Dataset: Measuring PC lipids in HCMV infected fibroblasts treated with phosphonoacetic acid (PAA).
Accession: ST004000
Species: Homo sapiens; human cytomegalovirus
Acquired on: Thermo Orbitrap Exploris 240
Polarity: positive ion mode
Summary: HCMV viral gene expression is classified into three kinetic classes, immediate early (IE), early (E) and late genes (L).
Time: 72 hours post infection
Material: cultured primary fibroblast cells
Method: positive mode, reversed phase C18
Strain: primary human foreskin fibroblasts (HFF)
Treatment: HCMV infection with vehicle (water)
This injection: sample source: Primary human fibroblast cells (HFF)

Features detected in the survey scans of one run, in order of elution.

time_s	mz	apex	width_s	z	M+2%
388	804.610	1.3e5	6	-	-
389	757.538	4.6e5	10	1	-
389	437.360	4.5e5	5	-	-
389	955.487	3.5e5	5	-	-
389	848.637	3.2e5	6	1	-
389	959.750	1.8e5	4	-	-
389	862.552	1.7e5	12	-	-
389	757.629	1.7e5	4	-	-
389	1039.894	1.6e5	10	-	-
389	871.531	1.5e5	6	-	-
389	739.515	9.1e4	5	-	-
389	236.172	8.4e4	10	-	-
390	1048.675	7.1e5	5	1	-
390	708.554	2.8e5	9	-	-
390	866.576	2.0e5	7	-	-
390	757.481	8.3e4	10	-	-
390	244.227	8.2e4	13	-	-
391	928.590	3.8e5	7	1	-
391	1027.697	3.2e5	4	-	-
391	828.560	2.1e5	4	-	-
391	860.519	1.2e5	5	-	-
391	687.202	1.1e5	9	-	-
391	900.580	3.8e5	4	1	-
391	662.475	3.4e5	8	1	-
391	963.745	3.1e5	4	-	-
391	921.698	3.0e5	4	-	-
391	808.513	2.6e5	15	1	-
392	924.270	3.3e5	4	1	-
392	708.536	2.9e5	6	-	-
392	463.378	2.0e5	5	-	-
392	890.576	1.7e5	9	1	-
392	662.511	1.1e5	10	-	-
393	760.512	3.5e5	16	1	-
393	915.723	3.2e5	4	1	-
393	686.556	2.9e5	5	-	-
393	610.576	2.3e5	8	-	-
393	842.590	1.9e5	10	-	-
393	534.452	1.1e5	9	-	-
393	826.595	1.0e5	12	-	-
394	711.541	6.3e5	8	1	-
394	845.528	2.0e5	6	-	-
394	640.587	1.8e5	12	-	-
394	741.551	1.8e5	6	-	-
394	902.685	1.7e5	6	-	-
394	787.605	1.1e5	12	-	-
395	881.512	8.7e5	7	1	-
395	818.590	7.5e5	9	1	27
395	883.530	6.7e5	12	1	-
395	601.519	4.8e5	6	-	-
395	765.579	2.8e5	17	-	-
395	1017.487	2.6e5	4	-	-
395	801.564	2.6e5	6	-	-
395	938.669	2.2e5	5	1	-
395	846.532	1.8e5	17	-	-
395	860.639	1.8e5	4	-	-
395	622.540	1.7e5	6	-	-
395	365.305	1.7e5	5	-	-
395	651.575	1.7e5	6	-	-
395	592.457	1.7e5	7	-	-
395	750.505	1.5e5	6	-	-
395	924.653	1.4e5	6	-	-
395	517.446	9.4e4	8	-	-
396	862.479	6.4e5	9	1	-
396	563.467	6.1e5	5	1	-
396	823.546	5.8e5	8	1	-
396	905.512	2.9e5	7	-	-
396	506.456	2.8e5	5	-	-
396	742.478	2.4e5	9	1	-
396	875.502	2.4e5	5	-	-
396	664.587	2.3e5	6	1	-
396	650.572	2.2e5	5	-	-
396	811.482	1.8e5	5	-	-
396	520.400	9.8e4	8	-	-
396	803.597	7.3e4	6	-	-
397	734.569	3.8e5	8	1	-
397	710.473	2.1e5	4	-	-
397	897.487	1.1e5	5	-	-
398	688.491	8.2e5	8	1	-
398	738.548	7.6e5	6	-	-
398	716.566	5.1e5	5	1	-
398	786.600	2.7e5	12	-	-
398	782.495	1.2e5	13	-	-
398	577.421	1.2e5	8	-	-
399	266.284	8.9e5	5	-	-
399	871.698	3.7e5	5	-	-
399	871.569	3.5e5	4	-	-
399	712.490	3.0e5	7	-	-
399	766.537	1.9e5	6	-	-
399	228.232	1.4e5	7	-	-
400	559.517	2.6e5	7	-	-
400	864.640	2.3e5	5	-	-
400	841.570	1.8e5	5	-	-
400	710.676	1.5e5	4	-	-
401	462.147	7.7e5	4	1	-
401	445.120	7.2e5	5	1	23
401	922.637	3.9e5	5	-	-
401	901.517	3.7e5	5	1	-
401	964.684	3.6e5	5	1	-
401	429.089	2.7e5	6	-	-
401	936.654	2.4e5	5	-	-
